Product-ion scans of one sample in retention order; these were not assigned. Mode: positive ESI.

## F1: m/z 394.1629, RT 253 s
m/z	Int.
394.1647	1.000
116.0720	0.416
316.1290	0.413
209.0894	0.251
276.0998	0.205
108.0704	0.197
211.1407	0.185
261.1559	0.185
100.0508	0.168
257.1281	0.168

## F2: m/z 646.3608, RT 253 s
m/z	Int.
360.1910	1.000
229.1520	0.837
263.1376	0.410
354.1982	0.310
217.1223	0.297
316.1880	0.297
461.2641	0.297
155.0809	0.284
180.0738	0.276
280.2048	0.276

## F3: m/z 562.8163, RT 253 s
m/z	Int.
229.1539	1.000
344.1758	0.639
193.0980	0.513
199.1450	0.479
227.1109	0.416
116.0730	0.396
171.1506	0.390
226.1171	0.341
230.1150	0.330
342.1751	0.310

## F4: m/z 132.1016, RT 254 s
m/z	Int.
132.1038	1.000
86.0960	0.129

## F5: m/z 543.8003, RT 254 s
m/z	Int.
229.1560	1.000
116.0721	0.607
183.1453	0.285
261.1366	0.204
185.1643	0.193
392.1710	0.185
169.1326	0.163
302.1248	0.159
249.1258	0.145
282.0195	0.143

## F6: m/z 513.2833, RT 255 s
m/z	Int.
245.1143	1.000
244.1330	0.646
229.1582	0.310
136.0809	0.230
427.2717	0.230
390.1610	0.221
301.1828	0.195
255.0101	0.187
479.1454	0.187
301.1386	0.178

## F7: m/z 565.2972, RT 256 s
m/z	Int.
230.1127	1.000
193.0970	0.411
221.0928	0.210
231.1175	0.184
229.1510	0.132
213.0891	0.125
226.1140	0.125
344.1870	0.113
199.1090	0.103
318.1442	0.102

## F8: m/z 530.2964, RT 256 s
m/z	Int.
229.1566	1.000
530.2913	0.551
116.0756	0.285
271.1469	0.271
376.2092	0.241
166.0874	0.208
528.2849	0.208
248.1408	0.196
528.3489	0.191
87.0848	0.184

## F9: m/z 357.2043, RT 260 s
m/z	Int.
229.1531	1.000
247.1223	0.418
191.0533	0.218
275.1152	0.199
180.0551	0.190
132.0990	0.182
183.1459	0.165
228.1376	0.113
300.1835	0.110
179.0575	0.106

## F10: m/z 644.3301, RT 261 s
m/z	Int.
229.1557	1.000
229.1164	0.286
255.1136	0.223
283.1040	0.219
360.1901	0.215
230.1146	0.205
213.1583	0.189
230.1547	0.189
332.1758	0.167
597.3498	0.149

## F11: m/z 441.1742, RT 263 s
m/z	Int.
266.1277	1.000
441.1743	0.319
294.1274	0.278
267.1332	0.208
167.0611	0.186
248.1150	0.124
185.0777	0.119
195.0586	0.080
295.1249	0.066
329.0863	0.064

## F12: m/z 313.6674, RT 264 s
m/z	Int.
273.1330	1.000
116.0703	0.785
301.1264	0.419
274.1314	0.183
231.1205	0.153
188.0435	0.153
206.0528	0.143
205.0708	0.118
302.1353	0.085
117.0730	0.077

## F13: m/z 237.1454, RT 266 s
m/z	Int.
237.1461	1.000
237.0288	0.120
236.1959	0.055

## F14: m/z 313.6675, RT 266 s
m/z	Int.
116.0689	1.000
273.1323	0.807
301.1319	0.459
231.1245	0.408
274.1242	0.336
206.0558	0.318
105.0274	0.201
302.1343	0.195
289.1255	0.188
207.0602	0.170

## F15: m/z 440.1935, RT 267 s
m/z	Int.
280.1426	1.000
308.1374	0.835
309.1434	0.224
213.0723	0.159
281.1481	0.145
185.0699	0.126
167.0582	0.112
326.2066	0.090
308.0964	0.087
282.0798	0.058

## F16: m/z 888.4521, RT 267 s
m/z	Int.
383.2293	1.000
229.1531	0.202
384.2316	0.162
286.1800	0.157
360.1641	0.120
888.4456	0.118
383.1615	0.093
344.1906	0.081
183.1344	0.062
359.1664	0.055

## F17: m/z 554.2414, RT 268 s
m/z	Int.
292.1051	1.000
264.1130	0.679
293.1146	0.258
265.1186	0.223
212.1035	0.146
293.0557	0.146
213.0606	0.132
283.1270	0.107
326.2243	0.088
330.9804	0.085

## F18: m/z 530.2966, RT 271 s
m/z	Int.
229.1506	1.000
530.2955	0.556
244.1310	0.326
423.1888	0.236
273.1854	0.180
274.2131	0.160
371.2172	0.160
158.0574	0.155
413.2751	0.155
157.0291	0.152

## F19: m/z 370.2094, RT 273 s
m/z	Int.
273.1324	1.000
229.1550	0.956
301.1289	0.613
206.0557	0.233
183.1493	0.196
274.1423	0.182
188.0465	0.170
230.1564	0.145
211.1431	0.136
178.0604	0.086

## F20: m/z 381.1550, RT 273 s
m/z	Int.
381.1548	1.000
273.1267	0.258
231.1248	0.241
251.1358	0.202
206.0566	0.200
178.0639	0.114
301.1316	0.108
162.0629	0.099
229.1505	0.097
115.0910	0.095

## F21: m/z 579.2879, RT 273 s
m/z	Int.
382.1717	1.000
116.0701	0.910
577.3275	0.899
229.1487	0.854
240.1417	0.730
253.1046	0.730
313.1396	0.730
433.1986	0.730
380.1499	0.674
344.1841	0.641

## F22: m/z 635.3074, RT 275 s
m/z	Int.
357.1825	1.000
520.2443	0.723
635.2997	0.354
521.2371	0.148
116.0712	0.143
358.1858	0.143
376.1862	0.142
261.1046	0.121
245.1102	0.107
233.1272	0.100

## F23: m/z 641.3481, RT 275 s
m/z	Int.
344.1786	1.000
229.1506	0.488
217.1290	0.313
345.1894	0.294
199.1066	0.245
227.1047	0.240
342.1827	0.235
211.1302	0.209
209.0898	0.199
245.1059	0.199

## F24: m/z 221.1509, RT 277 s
m/z	Int.
221.1489	1.000
216.7907	0.102
197.0085	0.063

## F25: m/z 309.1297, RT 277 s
m/z	Int.
309.1336	1.000
116.0719	0.115
145.1154	0.114
292.2061	0.079
260.1165	0.077
273.1891	0.065
265.1047	0.057
235.1408	0.051
285.1501	0.048
262.0860	0.044

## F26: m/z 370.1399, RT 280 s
m/z	Int.
370.1398	1.000
324.1217	0.324
352.1227	0.270
278.1141	0.247
204.0228	0.233
278.1315	0.230
185.0727	0.220
220.0495	0.220
328.0399	0.220
213.0637	0.216

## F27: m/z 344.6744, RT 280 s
m/z	Int.
116.0688	1.000
335.1505	0.972
240.0758	0.502
222.0628	0.484
178.1363	0.426
336.1660	0.336
251.1496	0.304
335.0816	0.287
183.1555	0.284
133.0650	0.280

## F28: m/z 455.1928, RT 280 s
m/z	Int.
280.1402	1.000
308.1365	0.436
185.0678	0.214
308.1084	0.186
326.0316	0.150
437.1714	0.146
167.0613	0.144
231.1003	0.140
99.0951	0.137
216.1447	0.133

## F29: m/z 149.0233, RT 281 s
m/z	Int.
149.0205	1.000
130.0444	0.192
128.9780	0.179
109.1006	0.119

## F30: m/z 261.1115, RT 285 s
m/z	Int.
261.1119	1.000
136.0743	0.191
227.1388	0.156
206.1543	0.127
147.0560	0.105
219.1163	0.073

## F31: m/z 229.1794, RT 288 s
m/z	Int.
229.1829	1.000
95.0870	0.289
211.1145	0.189
91.0577	0.182
101.0965	0.179
211.9231	0.174
183.1666	0.162
84.9357	0.147
169.1131	0.134
211.1703	0.124

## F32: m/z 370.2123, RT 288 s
m/z	Int.
229.1542	1.000
273.1337	0.695
301.1272	0.385
274.1355	0.239
132.1034	0.145
229.1105	0.118
231.1240	0.103
183.1436	0.086
301.0381	0.082
166.1351	0.081

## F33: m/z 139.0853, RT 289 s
m/z	Int.
121.0775	1.000
109.0711	0.109

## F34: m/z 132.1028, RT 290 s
m/z	Int.
132.0994	1.000
86.0971	0.443
104.0107	0.212
86.0838	0.154

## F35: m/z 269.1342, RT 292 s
m/z	Int.
269.1353	1.000
251.0320	0.049
211.1521	0.039
86.1037	0.039
267.2287	0.038
235.1772	0.036
95.0853	0.035
135.1182	0.030
258.8836	0.029
189.0433	0.026

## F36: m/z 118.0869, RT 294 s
m/z	Int.
118.0873	1.000
118.0435	0.111
117.3958	0.075
118.4353	0.061
118.1255	0.045
118.2465	0.018

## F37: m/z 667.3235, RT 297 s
m/z	Int.
292.1069	1.000
264.1126	0.509
293.1117	0.227
265.1109	0.083
213.0669	0.054
185.0771	0.036
167.0609	0.029
439.1684	0.026
294.1079	0.020
264.0304	0.020

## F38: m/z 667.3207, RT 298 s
m/z	Int.
292.1046	1.000
264.1107	0.912
293.1117	0.271
264.0690	0.142
257.0790	0.140
181.1450	0.136
265.1071	0.136
326.2006	0.131
667.3158	0.127
292.0702	0.125

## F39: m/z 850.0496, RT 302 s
m/z	Int.
808.0057	1.000
850.0580	0.339
809.0388	0.148
544.9342	0.112
396.2356	0.094
314.1744	0.086
460.9900	0.086
669.2994	0.086
782.4450	0.086
227.9261	0.085

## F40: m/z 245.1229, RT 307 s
m/z	Int.
211.1278	1.000
203.0441	0.976
243.1385	0.768
171.1437	0.683
120.0810	0.597
227.1407	0.524
229.1353	0.524
203.0226	0.476
209.1928	0.219
209.8136	0.219

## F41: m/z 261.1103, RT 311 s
m/z	Int.
243.1961	1.000
244.1994	0.216
261.1113	0.191
136.9264	0.187
180.9499	0.173
136.0755	0.134
204.0276	0.081
204.1251	0.078

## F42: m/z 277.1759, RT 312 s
m/z	Int.
277.1776	1.000
232.9279	0.124
210.0811	0.112
260.2375	0.092
155.0813	0.078
255.9069	0.051

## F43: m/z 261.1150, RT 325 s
m/z	Int.
115.0752	1.000
122.0849	0.860
245.0954	0.740
173.0964	0.700

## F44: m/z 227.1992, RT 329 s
m/z	Int.
227.1962	1.000
176.9966	0.221
191.1895	0.183
181.0942	0.173
121.0983	0.153
211.1138	0.123
157.1123	0.110
107.0851	0.098
109.1001	0.034

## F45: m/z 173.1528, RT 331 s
m/z	Int.
173.1497	1.000
103.0759	0.223
89.0570	0.179
117.0840	0.166
131.0244	0.127
97.0965	0.104
141.9794	0.060
129.0316	0.034

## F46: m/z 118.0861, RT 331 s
m/z	Int.
118.0887	1.000
95.0623	0.105

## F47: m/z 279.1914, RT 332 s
m/z	Int.
151.0963	1.000
233.1080	0.819
149.0281	0.759
91.0518	0.735
95.0510	0.602
271.0780	0.602
180.9073	0.590
223.0782	0.590
219.1131	0.458
236.1338	0.265

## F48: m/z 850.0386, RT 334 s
m/z	Int.
808.0011	1.000
850.0385	0.353
749.8967	0.197
248.9091	0.194
297.9277	0.182
343.9454	0.179
392.7353	0.177
807.8530	0.164
317.9219	0.156
675.9767	0.156

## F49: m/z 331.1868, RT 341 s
m/z	Int.
331.1873	1.000
142.9426	0.154
297.1068	0.139
125.1341	0.112
136.0631	0.082
329.2158	0.082
261.1231	0.076
259.1328	0.072
239.0887	0.068
273.1901	0.063

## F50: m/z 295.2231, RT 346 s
m/z	Int.
295.2230	1.000
126.0254	0.118
165.0560	0.103
278.2041	0.097
277.1895	0.095
277.2100	0.093
277.1575	0.088
241.0665	0.075
222.1189	0.073
293.2025	0.073

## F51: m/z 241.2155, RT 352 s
m/z	Int.
241.2120	1.000
205.1949	0.259
163.1505	0.153
109.1014	0.141
223.0491	0.104

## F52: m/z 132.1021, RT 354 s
m/z	Int.
132.1015	1.000
86.1003	0.084

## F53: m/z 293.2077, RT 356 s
m/z	Int.
293.2033	1.000
221.1173	0.106
214.1214	0.101
151.0901	0.098
264.0033	0.094
270.8612	0.076
189.0584	0.061
251.1347	0.060
277.2039	0.049
115.0382	0.022

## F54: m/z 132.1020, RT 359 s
m/z	Int.
132.0984	1.000
86.0975	0.342
115.0830	0.231
116.0714	0.192

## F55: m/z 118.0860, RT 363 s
m/z	Int.
118.0889	1.000
118.2209	0.055

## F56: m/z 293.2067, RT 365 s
m/z	Int.
293.2068	1.000
279.2283	0.094
235.0762	0.089
176.0646	0.081
120.0853	0.059

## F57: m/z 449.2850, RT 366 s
m/z	Int.
449.2899	1.000
301.0828	0.103
252.8923	0.093
275.1784	0.069
231.0645	0.065
411.3042	0.054
390.1176	0.051
319.3849	0.039

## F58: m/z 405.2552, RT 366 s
m/z	Int.
405.2610	1.000
335.0526	0.123
381.1366	0.123
284.8851	0.100
216.0311	0.095
359.2454	0.091
345.0200	0.089
208.8521	0.084
320.0309	0.084
176.0631	0.082

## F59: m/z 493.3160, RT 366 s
m/z	Int.
493.3154	1.000
299.1469	0.108
433.1497	0.100
219.0979	0.092
456.2557	0.092
456.7237	0.092
177.0388	0.091
157.1267	0.083
451.1178	0.077
491.2834	0.073

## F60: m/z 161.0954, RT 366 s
m/z	Int.
161.0937	1.000
152.0347	0.172
90.0551	0.151
146.0738	0.097
143.0758	0.093
106.0716	0.074
115.9811	0.039

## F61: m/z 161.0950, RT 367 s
m/z	Int.
161.0961	1.000
161.0698	0.130
159.9584	0.040

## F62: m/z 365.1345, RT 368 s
m/z	Int.
365.1336	1.000
213.0540	0.070
164.9204	0.053
253.9931	0.045
340.0785	0.044
322.1409	0.043
356.9750	0.040
336.9320	0.037
341.2285	0.037
215.1813	0.035

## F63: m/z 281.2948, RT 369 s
m/z	Int.
281.2929	1.000
191.1663	0.192
107.0811	0.162
151.1366	0.111
265.2192	0.081

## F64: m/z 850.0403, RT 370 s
m/z	Int.
807.9947	1.000
850.0400	0.379
675.9334	0.104
274.8734	0.101
676.0082	0.096
675.9792	0.090
348.9411	0.087
395.3277	0.086
807.9365	0.081
655.9825	0.079

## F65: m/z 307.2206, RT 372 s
m/z	Int.
307.2186	1.000
177.0685	0.142
95.0852	0.116
266.1477	0.104
205.1546	0.098
284.0184	0.098
247.1765	0.090
221.1172	0.088
286.0404	0.086
244.0468	0.060

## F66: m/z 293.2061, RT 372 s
m/z	Int.
293.2102	1.000
238.1164	0.128
239.1241	0.128
257.1789	0.103
291.2296	0.094
150.1318	0.080
161.0991	0.078
228.7995	0.078
178.1239	0.076
230.9966	0.043

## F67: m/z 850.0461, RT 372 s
m/z	Int.
808.0050	1.000
850.0460	0.254
635.9514	0.176
248.9271	0.173
299.9270	0.164
655.8120	0.154
807.9217	0.147
530.8890	0.145
809.0037	0.143
356.1609	0.140

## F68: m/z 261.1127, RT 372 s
m/z	Int.
261.1130	1.000
185.1224	0.212
221.0513	0.205
182.1638	0.160
185.9655	0.150
172.9904	0.098
185.0451	0.039

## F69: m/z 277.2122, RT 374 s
m/z	Int.
277.2104	1.000
80.9483	0.121
123.1180	0.109
149.0276	0.099
221.1185	0.074
161.9897	0.054
144.8105	0.038
220.9127	0.023

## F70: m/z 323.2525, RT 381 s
m/z	Int.
265.2547	1.000
321.1970	0.944
321.2289	0.833
317.1026	0.685
266.9984	0.648
306.2069	0.222
193.0843	0.204

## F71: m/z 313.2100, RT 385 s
m/z	Int.
313.2119	1.000
297.2259	0.195
253.2151	0.185
274.1567	0.182
270.2761	0.149
271.1030	0.133
273.1229	0.120
307.0688	0.091
289.0930	0.088
311.1001	0.036

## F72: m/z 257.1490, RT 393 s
m/z	Int.
169.1352	1.000
164.9336	0.962
165.0743	0.849

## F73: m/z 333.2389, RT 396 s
m/z	Int.
333.2388	1.000
240.2660	0.590
317.1046	0.307
91.0547	0.292
273.1913	0.269
331.1759	0.236
172.1442	0.226
331.2026	0.160
200.1116	0.142
265.1427	0.142

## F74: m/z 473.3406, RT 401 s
m/z	Int.
473.3466	1.000
271.9579	0.115
269.1226	0.094
191.0764	0.074
308.9260	0.061
282.2103	0.060
345.2422	0.049
413.2197	0.044
397.1711	0.033
449.1108	0.025

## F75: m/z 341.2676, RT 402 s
m/z	Int.
341.2627	1.000
283.1165	0.103
273.1147	0.086
339.2738	0.067
283.2438	0.062
313.1965	0.045
282.2787	0.044

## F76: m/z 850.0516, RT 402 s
m/z	Int.
807.9953	1.000
808.9795	0.335
809.9972	0.207
785.8634	0.167
320.9280	0.165
449.1552	0.133
597.1832	0.130
847.2571	0.130
471.9670	0.123
652.7972	0.121

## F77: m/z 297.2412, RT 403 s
m/z	Int.
297.2392	1.000
257.2255	0.208
257.2486	0.192
275.8492	0.177
227.8812	0.158
279.1414	0.158
281.2595	0.158
252.1918	0.152
164.9303	0.146
245.2196	0.146

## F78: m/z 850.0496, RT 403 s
m/z	Int.
807.9921	1.000
850.0592	0.422
675.9872	0.238
809.0200	0.227
206.9746	0.206
655.9893	0.166
583.9944	0.163
509.0878	0.160
344.2285	0.157
582.9606	0.151

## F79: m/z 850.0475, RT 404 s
m/z	Int.
808.0088	1.000
807.9611	0.749
850.0577	0.474
319.9388	0.417
807.9064	0.263
675.9843	0.243
809.0051	0.237
469.9534	0.203
246.9251	0.160
234.1054	0.157

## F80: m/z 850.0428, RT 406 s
m/z	Int.
808.0096	1.000
850.0372	0.586
809.0050	0.335
339.9355	0.260
267.0300	0.179
319.9427	0.179
346.1314	0.165
805.7061	0.159
237.9556	0.156
451.9545	0.156

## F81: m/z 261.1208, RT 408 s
m/z	Int.
261.1198	1.000
164.9329	0.331
119.0297	0.244
239.0411	0.223
127.0478	0.207
214.8651	0.190

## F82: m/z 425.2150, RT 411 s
m/z	Int.
425.2191	1.000
281.1337	0.348
215.9805	0.318
366.9839	0.268
359.1947	0.263
423.2886	0.248
132.0719	0.222
164.9242	0.212
365.1824	0.192
423.3939	0.187

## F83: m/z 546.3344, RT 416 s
m/z	Int.
487.2945	1.000
375.1700	0.724
264.0447	0.428
263.0457	0.386
319.0994	0.285
432.2391	0.271
320.1087	0.202
431.2280	0.194
375.0905	0.189
425.2109	0.186

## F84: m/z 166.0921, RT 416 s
m/z	Int.
125.9910	1.000
124.0876	0.803
124.8815	0.276

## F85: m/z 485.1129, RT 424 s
m/z	Int.
485.1185	1.000
451.3413	0.153
319.1019	0.147
425.2904	0.137
273.2039	0.126
301.0636	0.118
223.0582	0.113
200.0382	0.111
80.9499	0.105
451.3013	0.103

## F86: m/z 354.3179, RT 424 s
m/z	Int.
331.2950	1.000
191.9967	0.360
164.9308	0.332
126.0796	0.315
171.1711	0.303
297.0935	0.281
354.3192	0.281
103.0598	0.275
197.1569	0.253
352.1440	0.242

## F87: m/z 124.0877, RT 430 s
m/z	Int.
124.0839	1.000
105.0369	0.180

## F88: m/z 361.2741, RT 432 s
m/z	Int.
105.0770	1.000
81.0688	0.954
216.1412	0.625
313.2012	0.545
359.1646	0.545
313.2750	0.421

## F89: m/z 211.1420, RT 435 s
m/z	Int.
211.1401	1.000
98.0577	0.155
95.0865	0.152
183.1375	0.152
155.1529	0.134
165.1450	0.113

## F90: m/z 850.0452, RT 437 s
m/z	Int.
807.9932	1.000
850.0486	0.522
808.9782	0.325
359.9521	0.216
204.0363	0.209
807.9106	0.209
234.9455	0.194
318.9294	0.184
123.9481	0.175
319.9221	0.175

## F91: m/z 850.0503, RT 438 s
m/z	Int.
808.0015	1.000
319.9315	0.267
675.9915	0.183
847.9857	0.180
617.3789	0.168
637.0140	0.146
807.9468	0.143
808.9823	0.143
318.9169	0.131
565.9632	0.121

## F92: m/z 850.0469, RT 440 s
m/z	Int.
807.9962	1.000
332.9957	0.219
543.9494	0.204
809.0142	0.204
346.9701	0.175
175.9855	0.169
390.9666	0.166
470.9565	0.166
264.0142	0.160
289.9667	0.155

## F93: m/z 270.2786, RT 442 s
m/z	Int.
270.2752	1.000
231.0140	0.133
153.1291	0.110
172.1639	0.108
213.1265	0.101
253.1403	0.097
143.1010	0.079
111.1158	0.054
112.1224	0.047

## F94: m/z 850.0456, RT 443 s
m/z	Int.
808.0123	1.000
850.0557	0.778
359.9547	0.271
429.9449	0.181
618.6755	0.172
656.9499	0.160
675.9779	0.155
451.9572	0.146
249.9069	0.143
675.9375	0.143

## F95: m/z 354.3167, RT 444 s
m/z	Int.
354.3199	1.000
97.0954	0.341
332.2949	0.307
319.3091	0.273
313.2971	0.249
111.0757	0.239
142.1266	0.222
228.1837	0.212
333.3084	0.205
211.1889	0.201

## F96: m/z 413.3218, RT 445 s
m/z	Int.
413.3178	1.000
237.1412	0.135
388.1095	0.120
201.0933	0.109
274.9199	0.086
350.1548	0.071
371.1543	0.032

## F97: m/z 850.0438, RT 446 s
m/z	Int.
807.9889	1.000
850.0554	0.548
319.9407	0.200
490.6517	0.157
809.0292	0.157
675.9727	0.128
245.9346	0.123
211.1407	0.121
563.9739	0.118
676.0189	0.118

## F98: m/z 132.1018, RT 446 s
m/z	Int.
132.1042	1.000
86.0951	0.376
121.9620	0.150
109.1074	0.054

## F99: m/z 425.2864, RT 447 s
m/z	Int.
425.2848	1.000
270.9721	0.046
411.3079	0.042
267.1084	0.039
365.1921	0.038
271.9604	0.035
304.2572	0.030
409.7530	0.030
423.1799	0.029

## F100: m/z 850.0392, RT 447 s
m/z	Int.
807.9936	1.000
807.9290	0.261
656.9515	0.181
809.0105	0.157
173.9915	0.152
301.1780	0.149
789.9775	0.147
695.9349	0.144
523.9710	0.141
454.9031	0.139

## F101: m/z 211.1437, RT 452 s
m/z	Int.
211.1460	1.000
210.2243	0.040

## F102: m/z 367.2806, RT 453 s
m/z	Int.
367.2757	1.000
163.0735	0.142
306.1747	0.103
311.2951	0.092
165.0503	0.070
326.7500	0.050

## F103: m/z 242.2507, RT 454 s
m/z	Int.
242.2477	1.000
197.0819	0.201
196.1670	0.158
177.8604	0.049

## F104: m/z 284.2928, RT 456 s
m/z	Int.
247.1670	1.000
242.2494	0.965
124.0085	0.845
198.1164	0.827

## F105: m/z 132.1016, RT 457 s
m/z	Int.
132.1048	1.000
86.0939	0.386
121.9667	0.216
116.0660	0.193
110.8470	0.070

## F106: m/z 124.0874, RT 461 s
m/z	Int.
124.0870	1.000
123.0817	0.141
124.0429	0.095

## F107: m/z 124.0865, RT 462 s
m/z	Int.
124.0873	1.000
115.9654	0.103

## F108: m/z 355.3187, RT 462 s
m/z	Int.
331.3027	1.000
131.0866	0.532
353.2888	0.482
332.3044	0.441
217.0844	0.386
95.0864	0.291
333.2803	0.291
113.0815	0.286
319.2919	0.273
353.2609	0.250

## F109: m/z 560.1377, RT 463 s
m/z	Int.
223.0523	1.000
287.0057	0.864
193.1192	0.831
314.1096	0.831
229.0318	0.762
356.0699	0.762
224.0762	0.746
524.0527	0.712
371.2304	0.678
298.0968	0.610

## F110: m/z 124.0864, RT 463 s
m/z	Int.
124.0864	1.000
115.5824	0.111

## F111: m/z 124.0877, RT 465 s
m/z	Int.
124.0880	1.000
124.0536	0.103
123.9503	0.057
124.5818	0.029

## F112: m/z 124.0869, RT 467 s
m/z	Int.
124.0839	1.000
116.9618	0.095

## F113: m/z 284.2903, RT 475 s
m/z	Int.
284.2933	1.000
189.1395	0.144
225.0759	0.116
139.1553	0.073
144.0928	0.073
265.2563	0.071
140.9003	0.058
266.8595	0.058

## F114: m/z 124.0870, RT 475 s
m/z	Int.
124.0877	1.000
115.9622	0.080

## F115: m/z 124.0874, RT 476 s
m/z	Int.
124.0878	1.000
123.0809	0.102
124.0392	0.088
123.9449	0.024

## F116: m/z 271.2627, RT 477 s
m/z	Int.
142.1533	1.000
269.2690	0.906
253.2172	0.719
177.1543	0.688
205.1942	0.688
113.1317	0.656
115.9625	0.531
235.0191	0.484

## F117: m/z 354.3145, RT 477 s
m/z	Int.
354.3142	1.000
329.2840	0.218
331.2978	0.203
332.2370	0.147
230.1336	0.144
309.3092	0.142
333.2798	0.127
108.0497	0.125
314.3008	0.105
313.3046	0.088

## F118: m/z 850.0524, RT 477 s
m/z	Int.
808.0020	1.000
809.0101	0.378
850.0539	0.375
675.9750	0.298
655.9647	0.248
454.9404	0.233
695.9923	0.189
381.2965	0.174
448.3498	0.171
299.8718	0.159

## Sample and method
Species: Staphylococcus epidermidis
Mass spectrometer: maXis
Material: bacterial culture supernatant extract
Setting: healthy human skin isolate
Extract: methanol
Medium: Tryptic Soy Broth
Title: Staphylococcus healthy skin isolates
Accession: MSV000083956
